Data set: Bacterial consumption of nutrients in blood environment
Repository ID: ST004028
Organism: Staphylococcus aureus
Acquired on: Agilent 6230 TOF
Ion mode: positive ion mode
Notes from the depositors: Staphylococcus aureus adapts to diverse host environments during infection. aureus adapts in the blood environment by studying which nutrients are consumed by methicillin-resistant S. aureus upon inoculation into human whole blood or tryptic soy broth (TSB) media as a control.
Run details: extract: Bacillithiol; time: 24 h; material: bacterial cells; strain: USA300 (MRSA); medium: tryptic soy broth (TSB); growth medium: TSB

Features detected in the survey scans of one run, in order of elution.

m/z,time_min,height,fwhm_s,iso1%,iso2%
659.072,10.01,7.9e3,89,-,-
174.133,10.01,7.5e3,8,-,-
825.219,10.01,7.2e3,81,-,-
369.296,10.01,6.7e3,60,-,-
224.116,10.01,6.4e3,11,-,-
132.138,10.03,4.5e4,73,-,-
173.131,10.03,2.7e4,16,-,-
298.090,10.03,2.3e4,14,-,-
313.196,10.03,1.4e4,10,-,-
192.126,10.03,7.4e3,29,-,-
191.053,10.03,6.8e3,71,-,-
157.085,10.03,6.6e3,20,-,-
422.238,10.03,6.5e3,59,-,-
522.315,10.03,5.8e3,22,-,-
473.351,10.04,7.6e3,97,-,-
926.402,10.04,7.0e3,72,-,-
562.247,10.04,7.0e3,44,-,-
327.207,10.04,6.0e3,21,-,-
90.091,10.06,3.8e4,38,-,-
173.079,10.06,2.5e4,56,-,-
355.288,10.06,2.4e4,59,-,-
453.218,10.06,1.8e4,63,-,-
312.236,10.06,1.4e4,67,-,-
421.240,10.06,1.2e4,54,-,-
190.147,10.06,1.1e4,25,-,-
385.167,10.06,8.3e3,32,-,-
437.242,10.06,7.3e3,59,-,-
409.194,10.06,6.3e3,41,-,-
214.116,10.06,6.2e3,14,-,-
217.110,10.08,2.1e4,50,-,-
767.159,10.08,1.5e4,79,-,-
429.325,10.08,1.2e4,77,-,-
471.113,10.08,1.1e4,56,-,-
713.095,10.08,1.1e4,80,37,-
69.044,10.08,1.0e4,65,-,-
242.147,10.08,9.0e3,24,-,-
298.216,10.08,6.6e3,13,-,-
587.554,10.08,6.0e3,43,-,-
718.352,10.08,6.0e3,78,-,-
553.370,10.08,5.8e3,21,-,-
371.126,10.09,2.3e4,45,-,-
248.177,10.09,1.8e4,32,-,-
430.169,10.09,1.4e4,45,-,-
148.124,10.09,1.2e4,12,-,-
444.343,10.09,7.4e3,81,-,-
539.326,10.09,6.7e3,18,-,-
353.131,10.09,6.5e3,43,-,-
726.464,10.09,5.8e3,35,73,-
498.270,10.11,1.8e4,12,-,-
560.527,10.11,9.9e3,44,-,-
72.081,10.11,7.5e3,70,-,-
197.036,10.11,7.5e3,78,-,-
397.175,10.13,1.3e4,9,-,-
341.272,10.13,9.3e3,46,-,-
310.203,10.13,6.8e3,8,-,-
365.195,10.13,6.6e3,47,-,-
685.437,10.13,6.1e3,35,-,-
131.161,10.14,4.0e4,74,-,-
399.315,10.14,3.4e4,72,-,-
226.155,10.14,1.8e4,13,-,-
585.273,10.14,1.6e4,72,39,-
447.179,10.14,9.6e3,46,-,-
451.227,10.14,8.8e3,12,-,-
343.226,10.14,8.6e3,10,-,-
473.111,10.14,7.6e3,56,-,-
135.117,10.14,7.3e3,78,-,-
444.335,10.14,6.8e3,6,-,-
344.228,10.14,5.8e3,29,-,-
266.183,10.16,1.9e4,5,-,-
711.097,10.16,1.2e4,82,-,-
310.158,10.16,9.7e3,9,-,-
195.123,10.16,7.4e3,27,-,-
397.225,10.16,6.2e3,9,-,-
425.008,10.16,6.0e3,119,-,-
188.143,10.16,6.0e3,30,-,-
316.229,10.16,5.9e3,34,-,-
837.346,10.18,2.1e4,71,-,-
244.208,10.18,2.0e4,13,-,-
78.091,10.18,2.0e4,156,-,-
881.372,10.18,1.7e4,72,-,-
749.297,10.18,1.7e4,66,-,-
561.238,10.18,1.6e4,52,-,-
265.184,10.18,1.4e4,32,-,-
925.398,10.18,1.2e4,74,-,-
116.113,10.18,1.2e4,51,-,-
823.220,10.18,8.2e3,79,-,-
162.146,10.18,7.6e3,37,-,-
465.259,10.18,7.2e3,48,-,-
663.460,10.18,7.0e3,120,-,-
224.112,10.18,6.8e3,17,-,-
1002.375,10.18,6.7e3,66,-,-
339.210,10.18,6.3e3,28,-,-
255.115,10.18,6.2e3,4,-,-
489.216,10.19,4.9e4,53,-,-
179.096,10.19,4.0e4,60,-,-
484.262,10.19,3.0e4,70,36,-
435.207,10.19,2.3e4,51,32,-
823.314,10.19,1.8e4,48,45,-
394.359,10.19,1.6e4,60,-,-
278.217,10.19,1.5e4,55,-,-
